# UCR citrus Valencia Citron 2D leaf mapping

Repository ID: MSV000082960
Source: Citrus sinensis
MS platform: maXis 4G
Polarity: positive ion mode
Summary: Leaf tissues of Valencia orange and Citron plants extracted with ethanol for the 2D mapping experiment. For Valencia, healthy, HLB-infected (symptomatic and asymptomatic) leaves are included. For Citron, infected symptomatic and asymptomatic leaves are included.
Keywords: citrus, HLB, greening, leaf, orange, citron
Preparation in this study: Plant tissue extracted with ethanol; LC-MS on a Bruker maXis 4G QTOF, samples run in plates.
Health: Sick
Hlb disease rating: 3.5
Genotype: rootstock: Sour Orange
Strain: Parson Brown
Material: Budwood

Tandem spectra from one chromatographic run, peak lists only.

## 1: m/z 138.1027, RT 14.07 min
pic 80.945 intensité 74; pic 96.056 intensité 132; pic 110.101 intensité 105; pic 115.960 intensité 78; pic 120.033 intensité 61; pic 120.054 intensité 115; pic 121.075 intensité 132; pic 122.082 intensité 155; pic 138.104 intensité 999

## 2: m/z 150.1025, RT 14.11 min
pic 80.948 intensité 515; pic 109.072 intensité 153; pic 121.075 intensité 141; pic 124.095 intensité 196; pic 133.079 intensité 202; pic 136.102 intensité 208; pic 150.100 intensité 999

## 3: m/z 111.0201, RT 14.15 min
pic 77.998 intensité 105; pic 79.001 intensité 131; pic 88.005 intensité 623; pic 88.992 intensité 64; pic 97.009 intensité 999; pic 97.115 intensité 60; pic 98.006 intensité 357; pic 106.014 intensité 150; pic 107.009 intensité 41

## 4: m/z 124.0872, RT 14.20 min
pic 83.059 intensité 9; pic 124.087 intensité 999

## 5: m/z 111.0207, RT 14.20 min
pic 78.998 intensité 206; pic 88.003 intensité 170; pic 97.010 intensité 999; pic 98.004 intensité 217; pic 100.013 intensité 129; pic 106.015 intensité 958; pic 107.966 intensité 71

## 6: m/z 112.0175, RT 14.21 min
pic 88.005 intensité 374; pic 89.004 intensité 205; pic 97.010 intensité 999; pic 97.870 intensité 43; pic 98.006 intensité 316; pic 98.098 intensité 52; pic 98.861 intensité 135; pic 100.013 intensité 92; pic 101.013 intensité 95; pic 103.929 intensité 110; pic 106.017 intensité 395; pic 109.018 intensité 83; pic 112.021 intensité 89

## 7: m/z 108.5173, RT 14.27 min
pic 108.056 intensité 318; pic 108.082 intensité 999

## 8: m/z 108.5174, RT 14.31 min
pic 107.968 intensité 806; pic 108.065 intensité 322; pic 108.080 intensité 999; pic 108.519 intensité 580

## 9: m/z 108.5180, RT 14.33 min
pic 97.006 intensité 676; pic 97.514 intensité 558; pic 98.511 intensité 999; pic 108.516 intensité 911

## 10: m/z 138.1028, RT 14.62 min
pic 96.072 intensité 78; pic 97.076 intensité 96; pic 114.024 intensité 81; pic 115.965 intensité 55; pic 116.970 intensité 157; pic 122.076 intensité 55; pic 123.077 intensité 46; pic 132.952 intensité 58; pic 136.101 intensité 78; pic 138.104 intensité 999

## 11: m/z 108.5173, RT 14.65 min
pic 74.927 intensité 26; pic 87.004 intensité 105; pic 88.002 intensité 81; pic 89.904 intensité 19; pic 95.012 intensité 51; pic 96.009 intensité 192; pic 97.011 intensité 150; pic 97.985 intensité 39; pic 98.013 intensité 999; pic 99.017 intensité 32; pic 99.990 intensité 29; pic 106.014 intensité 70

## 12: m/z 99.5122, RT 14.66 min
pic 74.936 intensité 50; pic 87.005 intensité 33; pic 88.004 intensité 265; pic 89.002 intensité 27; pic 90.003 intensité 20; pic 94.946 intensité 20; pic 96.009 intensité 17; pic 96.915 intensité 16; pic 97.009 intensité 999; pic 97.077 intensité 15; pic 98.008 intensité 170

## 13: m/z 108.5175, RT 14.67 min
pic 80.940 intensité 37; pic 82.016 intensité 35; pic 85.005 intensité 66; pic 86.006 intensité 142; pic 87.005 intensité 999; pic 88.004 intensité 44; pic 88.026 intensité 59; pic 89.000 intensité 40; pic 91.950 intensité 39; pic 92.091 intensité 71; pic 95.983 intensité 59; pic 96.010 intensité 882; pic 97.024 intensité 66; pic 98.014 intensité 690; pic 99.016 intensité 95; pic 99.933 intensité 42; pic 100.928 intensité 51; pic 104.997 intensité 42; pic 105.017 intensité 160; pic 106.016 intensité 51; pic 106.965 intensité 40

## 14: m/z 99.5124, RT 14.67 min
pic 78.997 intensité 35; pic 79.017 intensité 21; pic 87.004 intensité 135; pic 88.005 intensité 363; pic 88.932 intensité 21; pic 89.001 intensité 115; pic 90.011 intensité 21; pic 91.010 intensité 26; pic 92.949 intensité 32; pic 93.961 intensité 28; pic 96.009 intensité 207; pic 96.983 intensité 21; pic 97.009 intensité 999; pic 98.006 intensité 97

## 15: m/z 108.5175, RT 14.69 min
pic 77.002 intensité 13; pic 77.998 intensité 138; pic 85.987 intensité 20; pic 86.008 intensité 29; pic 86.027 intensité 41; pic 87.005 intensité 999; pic 89.111 intensité 32; pic 95.011 intensité 58; pic 95.030 intensité 59; pic 95.894 intensité 19; pic 96.009 intensité 691; pic 96.897 intensité 29; pic 98.014 intensité 338; pic 98.951 intensité 46; pic 99.012 intensité 56; pic 99.889 intensité 19; pic 99.953 intensité 26; pic 100.022 intensité 15; pic 104.023 intensité 35; pic 105.016 intensité 60

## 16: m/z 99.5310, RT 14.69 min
pic 77.999 intensité 76; pic 79.000 intensité 56; pic 79.020 intensité 100; pic 87.004 intensité 494; pic 88.005 intensité 562; pic 89.003 intensité 47; pic 90.949 intensité 116; pic 92.947 intensité 67; pic 96.009 intensité 175; pic 97.009 intensité 999; pic 97.031 intensité 56; pic 97.961 intensité 53; pic 97.978 intensité 36; pic 98.006 intensité 364

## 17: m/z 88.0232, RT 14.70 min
pic 77.990 intensité 410; pic 85.004 intensité 295; pic 86.007 intensité 999; pic 86.024 intensité 308

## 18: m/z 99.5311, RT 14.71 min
pic 77.998 intensité 42; pic 79.003 intensité 54; pic 83.994 intensité 85; pic 86.972 intensité 58; pic 87.004 intensité 999; pic 88.001 intensité 86; pic 88.023 intensité 254; pic 90.885 intensité 40; pic 90.914 intensité 42; pic 90.946 intensité 47; pic 95.923 intensité 35; pic 96.008 intensité 546; pic 97.009 intensité 691; pic 97.028 intensité 143; pic 98.006 intensité 193

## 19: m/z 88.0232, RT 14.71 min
pic 77.998 intensité 254; pic 85.004 intensité 263; pic 86.006 intensité 999

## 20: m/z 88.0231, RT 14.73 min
pic 74.938 intensité 444; pic 85.978 intensité 682; pic 86.008 intensité 999; pic 88.023 intensité 476

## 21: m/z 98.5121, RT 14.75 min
pic 77.998 intensité 37; pic 78.994 intensité 16; pic 86.004 intensité 34; pic 87.004 intensité 999; pic 88.003 intensité 77; pic 90.947 intensité 31; pic 95.011 intensité 57; pic 96.009 intensité 844; pic 97.009 intensité 54

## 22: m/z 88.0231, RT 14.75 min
pic 78.000 intensité 708; pic 85.991 intensité 164; pic 86.007 intensité 999

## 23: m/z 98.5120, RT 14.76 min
pic 78.000 intensité 41; pic 79.015 intensité 15; pic 80.094 intensité 22; pic 86.007 intensité 32; pic 87.004 intensité 999; pic 88.005 intensité 41; pic 89.939 intensité 13; pic 90.947 intensité 52; pic 95.012 intensité 68; pic 96.010 intensité 756; pic 96.112 intensité 16

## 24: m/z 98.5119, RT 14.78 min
pic 77.882 intensité 14; pic 77.998 intensité 53; pic 86.005 intensité 45; pic 87.004 intensité 999; pic 87.114 intensité 17; pic 88.005 intensité 48; pic 88.958 intensité 25; pic 90.948 intensité 43; pic 92.891 intensité 14; pic 95.012 intensité 41; pic 96.009 intensité 749; pic 97.010 intensité 59

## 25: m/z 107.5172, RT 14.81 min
pic 85.003 intensité 192; pic 86.008 intensité 999; pic 88.949 intensité 244; pic 95.013 intensité 326; pic 99.002 intensité 141

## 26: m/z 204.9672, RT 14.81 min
pic 114.966 intensité 138; pic 118.971 intensité 335; pic 123.115 intensité 144; pic 128.951 intensité 138; pic 132.968 intensité 106; pic 134.983 intensité 165; pic 144.989 intensité 106; pic 150.987 intensité 112; pic 156.978 intensité 122; pic 160.018 intensité 202; pic 160.052 intensité 133; pic 163.061 intensité 133; pic 163.926 intensité 122; pic 169.048 intensité 133; pic 172.023 intensité 175; pic 176.012 intensité 133; pic 178.950 intensité 133; pic 180.940 intensité 128; pic 180.980 intensité 159; pic 181.952 intensité 117; pic 181.974 intensité 106; pic 185.059 intensité 128; pic 188.069 intensité 106; pic 189.967 intensité 122; pic 192.037 intensité 999; pic 192.077 intensité 149; pic 198.037 intensité 144; pic 198.995 intensité 197; pic 200.995 intensité 133

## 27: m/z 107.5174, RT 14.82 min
pic 85.006 intensité 155; pic 85.992 intensité 170; pic 86.007 intensité 999; pic 86.076 intensité 256; pic 87.004 intensité 178; pic 90.903 intensité 225; pic 90.947 intensité 256; pic 95.013 intensité 263; pic 96.005 intensité 612; pic 97.007 intensité 488; pic 98.000 intensité 194; pic 98.018 intensité 240; pic 104.015 intensité 209; pic 105.016 intensité 263

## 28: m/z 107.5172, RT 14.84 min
pic 78.999 intensité 231; pic 82.991 intensité 116; pic 86.006 intensité 999; pic 86.925 intensité 75; pic 88.952 intensité 170; pic 95.011 intensité 829; pic 95.032 intensité 231; pic 96.009 intensité 217; pic 97.007 intensité 231

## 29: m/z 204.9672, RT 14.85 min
pic 96.073 intensité 123; pic 108.948 intensité 130; pic 118.944 intensité 83; pic 118.968 intensité 87; pic 128.950 intensité 206; pic 129.070 intensité 87; pic 150.887 intensité 101; pic 154.176 intensité 94; pic 160.018 intensité 148; pic 162.998 intensité 94; pic 168.972 intensité 159; pic 172.026 intensité 289; pic 173.041 intensité 94; pic 177.057 intensité 119; pic 178.044 intensité 133; pic 178.928 intensité 115; pic 178.952 intensité 126; pic 181.031 intensité 162; pic 181.955 intensité 87; pic 184.968 intensité 108; pic 185.059 intensité 260; pic 186.953 intensité 155; pic 187.956 intensité 90; pic 189.957 intensité 126; pic 191.057 intensité 126; pic 192.039 intensité 999; pic 193.910 intensité 144; pic 193.946 intensité 94; pic 198.959 intensité 105; pic 199.038 intensité 90; pic 201.078 intensité 133; pic 202.064 intensité 112; pic 204.967 intensité 97

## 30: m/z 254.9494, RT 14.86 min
pic 102.974 intensité 146; pic 114.970 intensité 107; pic 151.020 intensité 138; pic 161.917 intensité 107; pic 168.976 intensité 98; pic 169.931 intensité 115; pic 170.932 intensité 151; pic 176.957 intensité 209; pic 184.983 intensité 80; pic 201.930 intensité 209; pic 202.976 intensité 49; pic 203.938 intensité 213; pic 212.952 intensité 98; pic 213.006 intensité 80; pic 213.922 intensité 999; pic 214.848 intensité 138; pic 214.918 intensité 84; pic 216.930 intensité 133; pic 224.931 intensité 80; pic 228.937 intensité 102; pic 230.958 intensité 173; pic 231.936 intensité 453; pic 232.923 intensité 120; pic 233.930 intensité 142; pic 234.952 intensité 169; pic 235.161 intensité 151; pic 236.827 intensité 71; pic 236.935 intensité 218; pic 241.905 intensité 93; pic 243.064 intensité 58; pic 244.964 intensité 49; pic 250.941 intensité 155; pic 251.888 intensité 58; pic 252.899 intensité 173; pic 252.964 intensité 107

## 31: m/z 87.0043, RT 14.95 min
pic 78.000 intensité 96; pic 84.967 intensité 126; pic 87.005 intensité 999

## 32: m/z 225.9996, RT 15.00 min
pic 90.948 intensité 156; pic 91.959 intensité 138; pic 97.970 intensité 239; pic 113.963 intensité 128; pic 114.971 intensité 356; pic 115.052 intensité 145; pic 118.946 intensité 218; pic 128.063 intensité 124; pic 128.953 intensité 180; pic 136.953 intensité 270; pic 141.958 intensité 736; pic 142.959 intensité 114; pic 145.928 intensité 121; pic 146.961 intensité 121; pic 157.064 intensité 121; pic 158.073 intensité 124; pic 159.971 intensité 774; pic 163.941 intensité 999; pic 163.970 intensité 124; pic 169.067 intensité 107; pic 171.045 intensité 107; pic 174.991 intensité 104; pic 175.040 intensité 242; pic 179.077 intensité 111; pic 181.953 intensité 740; pic 182.903 intensité 111; pic 182.985 intensité 131; pic 184.967 intensité 301; pic 185.061 intensité 235; pic 186.955 intensité 370; pic 187.038 intensité 190; pic 200.974 intensité 124; pic 202.974 intensité 190; pic 204.965 intensité 702; pic 213.056 intensité 353; pic 221.930 intensité 121

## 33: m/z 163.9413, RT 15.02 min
pic 81.067 intensité 48; pic 84.961 intensité 999; pic 97.966 intensité 42; pic 102.971 intensité 42; pic 105.936 intensité 80; pic 107.083 intensité 48; pic 108.945 intensité 65; pic 109.970 intensité 134; pic 113.970 intensité 92; pic 115.971 intensité 71; pic 117.980 intensité 68; pic 118.941 intensité 116; pic 120.982 intensité 51; pic 121.101 intensité 68; pic 128.019 intensité 54; pic 129.969 intensité 92; pic 131.974 intensité 51; pic 133.952 intensité 98; pic 135.947 intensité 48; pic 135.958 intensité 54; pic 136.956 intensité 56; pic 138.993 intensité 89; pic 139.991 intensité 68; pic 141.979 intensité 65; pic 143.028 intensité 71; pic 143.939 intensité 42; pic 143.993 intensité 62; pic 145.916 intensité 48; pic 146.965 intensité 45; pic 153.955 intensité 59; pic 159.972 intensité 155; pic 162.009 intensité 68; pic 162.103 intensité 54; pic 163.940 intensité 256
